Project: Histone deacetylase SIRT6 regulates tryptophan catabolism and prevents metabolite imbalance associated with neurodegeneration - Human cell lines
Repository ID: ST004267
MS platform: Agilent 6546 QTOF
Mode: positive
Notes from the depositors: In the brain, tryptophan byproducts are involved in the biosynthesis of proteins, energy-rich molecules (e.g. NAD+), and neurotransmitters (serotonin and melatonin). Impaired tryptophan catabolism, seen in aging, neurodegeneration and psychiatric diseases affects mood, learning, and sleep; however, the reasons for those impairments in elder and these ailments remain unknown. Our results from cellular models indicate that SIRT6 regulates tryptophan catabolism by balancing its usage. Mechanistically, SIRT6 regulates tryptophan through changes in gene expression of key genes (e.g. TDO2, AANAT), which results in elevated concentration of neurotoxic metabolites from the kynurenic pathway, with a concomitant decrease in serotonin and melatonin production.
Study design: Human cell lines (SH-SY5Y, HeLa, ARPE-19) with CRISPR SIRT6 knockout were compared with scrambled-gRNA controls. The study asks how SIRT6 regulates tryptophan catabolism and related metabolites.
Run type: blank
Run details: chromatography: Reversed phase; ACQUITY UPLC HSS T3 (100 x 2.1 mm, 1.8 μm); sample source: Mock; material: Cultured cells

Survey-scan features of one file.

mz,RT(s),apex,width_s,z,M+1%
118.354,105,1.6e4,8,-,-
335.089,105,1.5e4,5,-,-
498.155,105,1.5e4,5,-,-
396.140,105,1.2e4,8,-,-
118.426,105,1.1e4,6,-,-
334.082,105,1.0e4,5,-,-
243.064,105,1.0e4,5,-,-
118.469,105,9.6e3,6,-,-
118.457,105,9.6e3,6,-,-
387.051,105,9.5e3,8,-,-
156.042,107,4.9e4,6,-,-
257.146,107,4.7e4,6,-,-
162.050,107,3.5e4,6,-,-
218.010,107,2.9e4,6,-,-
196.100,107,2.4e4,8,-,-
677.992,107,1.8e4,8,-,-
151.035,107,1.6e4,14,-,-
172.977,107,1.3e4,6,-,-
376.201,107,9.9e3,5,-,-
118.485,107,8.1e3,6,-,-
118.512,107,7.8e3,6,-,-
146.165,107,7.6e3,5,-,-
125.986,108,4.7e4,11,-,-
167.012,108,3.9e4,15,-,-
172.094,108,2.9e4,6,-,-
171.028,108,2.6e4,4,-,-
130.008,108,2.0e4,18,-,-
186.074,108,1.4e4,8,-,-
101.003,108,1.1e4,8,-,-
110.008,108,1.0e4,15,-,-
282.165,108,8.8e3,5,-,-
654.964,108,7.7e3,8,-,-
91.504,109,2.8e4,18,-,-
143.039,109,2.8e4,16,-,-
111.020,109,2.1e4,18,-,-
239.105,109,1.9e4,19,-,-
165.087,109,1.8e4,6,-,-
102.013,109,1.4e4,6,-,-
90.066,109,1.3e4,6,-,-
74.530,109,1.0e4,16,-,-
210.112,110,3.2e4,5,-,-
150.076,110,1.5e4,9,-,-
549.969,110,1.4e4,6,-,-
121.072,110,1.3e4,5,-,-
254.159,110,1.3e4,9,-,-
508.932,110,1.3e4,5,-,-
286.996,110,7.9e3,8,-,-
270.111,112,5.2e4,6,1,8
134.117,112,3.3e4,8,-,-
238.035,112,2.7e4,5,-,-
199.036,112,2.4e4,4,-,-
357.984,112,2.3e4,9,-,-
353.028,112,1.2e4,6,-,-
335.278,112,9.4e3,21,-,-
127.039,113,5.2e4,14,1,8
97.005,113,4.7e4,4,-,-
107.070,113,3.7e4,6,-,-
629.927,113,2.1e4,6,-,-
635.853,113,1.9e4,11,1,15
89.059,113,1.6e4,6,-,-
162.039,113,1.6e4,5,-,-
82.989,113,1.3e4,9,-,-
105.054,113,1.1e4,6,-,-
87.044,114,3.0e4,6,-,-
285.278,114,2.1e4,515,1,23
379.304,114,1.0e4,11,1,28
152.047,114,9.7e3,8,-,-
239.148,114,9.0e3,14,-,-
302.952,114,9.0e3,14,-,-
103.039,115,1.1e4,25,-,-
184.002,115,8.9e3,9,-,-
405.008,115,8.5e3,9,-,-
756.847,115,8.5e3,10,-,-
199.975,115,7.6e3,5,-,-
257.932,117,2.3e4,19,-,-
144.076,117,2.2e4,8,-,-
120.956,117,1.9e4,21,-,-
773.874,117,1.8e4,18,1,17
262.887,117,1.8e4,20,-,-
240.905,117,1.5e4,20,-,-
133.027,117,1.5e4,19,-,-
115.050,117,1.4e4,9,-,-
778.829,117,1.2e4,18,1,24
292.941,117,1.2e4,19,-,-
297.897,117,1.0e4,18,-,-
252.976,117,1.0e4,18,-,-
656.886,117,9.8e3,14,-,-
255.268,117,9.1e3,392,-,-
158.912,117,8.6e3,16,-,-
308.913,118,1.8e4,19,-,-
313.869,118,1.4e4,19,-,-
72.087,118,1.3e4,16,-,-
261.926,118,1.1e4,14,-,-
283.262,118,1.1e4,440,1,26
87.055,118,8.6e3,9,-,-
898.778,118,7.6e3,18,-,-
143.039,119,3.0e4,15,-,-
202.997,119,2.3e4,23,-,-
238.942,119,9.7e3,20,-,-
171.992,120,3.1e4,16,-,-
